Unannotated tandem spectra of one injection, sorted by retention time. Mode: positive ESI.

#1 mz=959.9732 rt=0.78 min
weak (0-5%): 490.893	784.803 | medium (5-25%): 360.077	581.856	826.403	865.527	921.878	957.963	958.050 | very strong (60-100%): 959.967

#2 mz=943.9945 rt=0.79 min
weak (0-5%): 435.973	457.043	525.894	643.995	671.796	782.708	833.137 | medium (5-25%): 311.006	320.903	579.948 | very strong (60-100%): 944.001

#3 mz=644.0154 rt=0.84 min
weak (0-5%): 320.008 | medium (5-25%): 308.022	408.835	503.055	568.742	635.506 | very strong (60-100%): 644.015

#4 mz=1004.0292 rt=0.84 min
weak (0-5%): 221.068	334.368	592.663	722.870	789.005	822.193	906.881	924.680	943.854	944.097 | medium (5-25%): 391.975	580.974	677.967	721.025	790.992	881.967	945.004 | very strong (60-100%): 943.995

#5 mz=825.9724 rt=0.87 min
medium (5-25%): 188.070	236.954	244.882	248.910	252.933	263.901	266.122	266.876	267.986	339.888	339.935	355.909	360.910	439.117	449.914	452.882	454.903	475.922	526.183	572.359	581.918	621.997	624.021	675.972	677.981	693.951	695.958 | very strong (60-100%): 825.964

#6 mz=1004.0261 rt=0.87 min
weak (0-5%): 240.913	397.870	423.985	488.090	761.969	790.005	902.727	942.805	942.855	943.840	947.023 | medium (5-25%): 84.085	283.105	343.900	679.036	764.912	945.979	946.026 | strong (25-60%): 945.003 | very strong (60-100%): 943.992

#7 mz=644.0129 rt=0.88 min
weak (0-5%): 433.849 | medium (5-25%): 164.939	469.106	523.936	546.322 | very strong (60-100%): 644.013

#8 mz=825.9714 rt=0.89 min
medium (5-25%): 205.098	206.104	208.081	246.935	285.952	307.898	317.898	318.910	337.915	339.907	357.894	374.943	388.984	393.959	401.899	402.972	449.957	469.931	471.922	477.981	565.171	583.944	584.915	622.048	693.956	695.946	824.012 | very strong (60-100%): 825.968

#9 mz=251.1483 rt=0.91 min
very strong (60-100%): 127.089	130.998	166.059

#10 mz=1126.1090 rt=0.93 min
weak (0-5%): 190.058	190.849	203.033	207.108	264.127	283.108	405.911	623.009	699.957	704.596	921.802	922.939	924.011	936.510	1108.948 | medium (5-25%): 187.980	188.046	189.070	206.100	677.978	709.180	789.968	921.954	921.993	922.024	923.003 | strong (25-60%): 188.068 | very strong (60-100%): 205.094

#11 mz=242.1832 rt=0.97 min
medium (5-25%): 121.100	177.985	183.178	201.178	222.234	222.261	225.152 | very strong (60-100%): 242.185

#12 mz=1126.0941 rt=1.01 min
weak (0-5%): 316.043	565.973	566.982	790.005	800.734	922.084	922.259	923.009	1083.995 | medium (5-25%): 159.088	176.010	188.031	189.076	206.100	209.977	563.874	677.977	789.850 | strong (25-60%): 922.013 | very strong (60-100%): 188.072	205.094

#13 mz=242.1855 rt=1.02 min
medium (5-25%): 197.130	214.932	224.920	226.280 | very strong (60-100%): 242.182

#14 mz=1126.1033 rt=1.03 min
weak (0-5%): 162.992	188.028	189.076	203.055	207.072	283.115	290.067	411.934	413.928	458.937	520.913	580.952	664.950	678.982	759.330	782.576	862.010	921.923	923.191	1046.935	1091.874 | medium (5-25%): 309.940	922.019	923.026 | strong (25-60%): 188.069	206.094 | very strong (60-100%): 205.097

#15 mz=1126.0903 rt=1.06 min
weak (0-5%): 207.098	251.154	283.109	544.212	546.886	565.943	605.454	657.950	679.969	789.986	790.969	842.772	921.904	922.989	943.968	1064.971 | medium (5-25%): 189.073	203.041	206.092	284.989	305.018	453.931	677.958	786.722	823.293 | strong (25-60%): 188.069	921.995 | very strong (60-100%): 205.095

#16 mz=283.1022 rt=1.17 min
medium (5-25%): 139.125 | strong (25-60%): 129.085	175.146	179.141	247.185	264.253	265.217	265.741	266.254 | very strong (60-100%): 97.095	165.160	223.136	247.247	265.263

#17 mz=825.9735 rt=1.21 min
weak (0-5%): 243.896	359.016	415.965	560.181	581.919	583.924	711.219 | medium (5-25%): 205.095	234.063	245.889	245.936	247.892	252.929	261.891	262.884	331.975	355.907	470.868	478.979	561.935	581.955	602.057	623.036	693.897	693.959	695.951 | strong (25-60%): 622.016 | very strong (60-100%): 825.969

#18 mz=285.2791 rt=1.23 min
strong (25-60%): 164.148	193.244	283.097 | very strong (60-100%): 156.179	169.075	192.985	247.232

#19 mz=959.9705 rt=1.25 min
medium (5-25%): 177.991	249.058	288.004	304.809	424.914	436.979	480.980	510.912	543.067	587.023	662.219	673.073	677.965	692.845	742.966	759.391	842.924	924.759	940.401	957.943	958.141 | strong (25-60%): 846.334	957.994 | very strong (60-100%): 959.984

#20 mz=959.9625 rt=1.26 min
medium (5-25%): 545.970	599.625	825.969 | strong (25-60%): 250.128	320.092	339.941	340.128	410.374	439.894	447.147	518.706	628.902	677.987	702.034	703.267	770.925	806.130	902.997	957.919 | very strong (60-100%): 249.056	340.252	362.717	467.928	958.009

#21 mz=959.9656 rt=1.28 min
medium (5-25%): 252.933	283.112	353.952	422.885	433.922	472.749	519.125	607.870	622.040	677.934	713.974	767.018	788.424	824.418	825.970	909.023	941.496	957.924 | strong (25-60%): 685.910 | very strong (60-100%): 957.992	959.969

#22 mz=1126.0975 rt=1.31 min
weak (0-5%): 118.066	170.061	207.101	677.973	789.992	923.023	924.004 | medium (5-25%): 189.069	206.098	922.007 | strong (25-60%): 188.069 | very strong (60-100%): 205.095

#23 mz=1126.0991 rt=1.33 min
weak (0-5%): 789.995 | medium (5-25%): 189.072	206.099	922.010	922.998 | strong (25-60%): 188.067 | very strong (60-100%): 205.095

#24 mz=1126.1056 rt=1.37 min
weak (0-5%): 146.054	250.912	565.964	789.987	924.003 | medium (5-25%): 189.070	206.099	922.999 | strong (25-60%): 188.069	922.016 | very strong (60-100%): 205.095

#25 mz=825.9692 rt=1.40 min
medium (5-25%): 188.074	205.100	245.895	275.896	290.936	293.893	315.922	337.898	340.944	358.879	363.005	413.978	435.976	445.918	467.143	563.937	581.939	582.895	583.933	599.919	621.981	622.086	623.004	692.604	693.954	822.018 | very strong (60-100%): 622.031	825.966

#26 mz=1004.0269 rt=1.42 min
weak (0-5%): 921.639	932.141	950.306 | medium (5-25%): 82.946	391.232	621.891	633.355	926.879	945.795	945.977 | strong (25-60%): 944.995 | very strong (60-100%): 943.988

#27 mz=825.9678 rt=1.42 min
medium (5-25%): 148.948	188.070	228.896	237.924	243.930	244.884	245.885	256.939	256.962	269.946	287.039	296.970	297.894	299.938	333.949	337.894	353.886	358.903	378.878	391.937	454.930	581.939	582.928	623.034	693.943	711.810 | strong (25-60%): 622.025 | very strong (60-100%): 825.967

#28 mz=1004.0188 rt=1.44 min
weak (0-5%): 80.947	219.042	455.201	565.978	572.885	677.932	789.812	824.975	945.933	946.020 | medium (5-25%): 257.943	943.855	943.900	944.289	945.014 | strong (25-60%): 944.971 | very strong (60-100%): 943.996

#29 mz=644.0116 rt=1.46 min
weak (0-5%): 382.296 | medium (5-25%): 321.049	449.910	460.846	498.891	561.150	582.323	605.457	641.318 | very strong (60-100%): 644.004

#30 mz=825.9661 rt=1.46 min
weak (0-5%): 234.972	411.934	635.986	639.990	716.684	808.846 | medium (5-25%): 189.076	236.960	244.880	245.888	245.940	263.855	263.914	293.930	310.987	359.903	436.784	449.910	451.890	453.959	520.002	581.931	622.015	693.916	693.972	695.955	823.873 | very strong (60-100%): 825.970

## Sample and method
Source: Staphylococcus aureus
Mass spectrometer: maXis
Study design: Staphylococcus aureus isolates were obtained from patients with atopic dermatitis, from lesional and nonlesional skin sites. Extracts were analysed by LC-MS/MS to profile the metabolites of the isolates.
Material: bacterial isolate extract
Extract: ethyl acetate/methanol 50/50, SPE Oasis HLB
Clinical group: atopic dermatitis
Dataset: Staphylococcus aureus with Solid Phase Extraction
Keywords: metabolomics, LC-MS
